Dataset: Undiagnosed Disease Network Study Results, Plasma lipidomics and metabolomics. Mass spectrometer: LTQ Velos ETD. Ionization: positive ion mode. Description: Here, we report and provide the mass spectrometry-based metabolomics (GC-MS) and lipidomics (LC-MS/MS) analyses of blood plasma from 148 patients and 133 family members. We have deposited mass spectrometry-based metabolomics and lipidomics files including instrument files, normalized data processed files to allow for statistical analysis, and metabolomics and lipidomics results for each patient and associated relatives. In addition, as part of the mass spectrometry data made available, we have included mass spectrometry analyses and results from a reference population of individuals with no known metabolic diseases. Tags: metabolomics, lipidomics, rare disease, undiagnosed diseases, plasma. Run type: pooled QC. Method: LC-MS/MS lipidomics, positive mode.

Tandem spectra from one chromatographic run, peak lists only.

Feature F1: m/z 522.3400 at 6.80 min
504.293, 100
503.301, 33
502.285, 4
186.071, 6
185.025, 10
183.997, 24

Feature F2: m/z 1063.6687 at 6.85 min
544.339, 49
543.325, 9
542.322, 6
526.330, 8
520.340, 45
502.330, 9
485.254, 14
484.252, 27
483.248, 22
258.110, 3
184.073, 100
146.982, 3
125.000, 4
105.110, 4
104.107, 78

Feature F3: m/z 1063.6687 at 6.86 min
647.398, 18
623.408, 16
558.301, 6
544.310, 100
543.340, 33
542.281, 24
534.329, 7
526.283, 11
520.309, 66
502.318, 13
485.247, 4
484.217, 8
483.216, 6

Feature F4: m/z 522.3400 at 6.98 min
522.346, 27
504.335, 11
461.204, 26
339.280, 2
186.078, 27
185.077, 39
184.073, 100
167.980, 6
105.110, 14
104.107, 44

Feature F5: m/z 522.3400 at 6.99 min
504.331, 100
503.439, 4
502.441, 4
461.195, 16
186.040, 5
185.037, 8
184.053, 16

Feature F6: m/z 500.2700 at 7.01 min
457.233, 100
439.222, 13
337.274, 3

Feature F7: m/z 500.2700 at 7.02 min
483.293, 3
482.258, 16
457.191, 97
439.204, 100
377.260, 2

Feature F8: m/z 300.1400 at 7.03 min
283.126, 100
282.017, 58
258.033, 6
254.191, 30
245.181, 6
240.121, 17
225.116, 6
221.246, 11
198.997, 11
195.175, 25
174.096, 4
170.109, 5
168.076, 10
158.012, 8
137.159, 12
132.013, 6
101.050, 10

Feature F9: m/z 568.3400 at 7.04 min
568.339, 43
509.264, 100
456.221, 9
455.217, 35
385.271, 14
375.251, 3
363.290, 28
341.081, 3
184.073, 9
146.982, 69
104.107, 6

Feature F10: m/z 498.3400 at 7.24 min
498.345, 5
480.336, 3
186.078, 34
185.077, 43
184.073, 100
104.107, 4

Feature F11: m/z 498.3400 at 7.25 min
480.264, 100
479.311, 29
478.405, 5
185.996, 26
184.988, 38
183.974, 90

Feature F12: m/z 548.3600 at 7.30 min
530.283, 100
529.299, 34
528.285, 3
186.052, 4
184.966, 8
183.984, 24
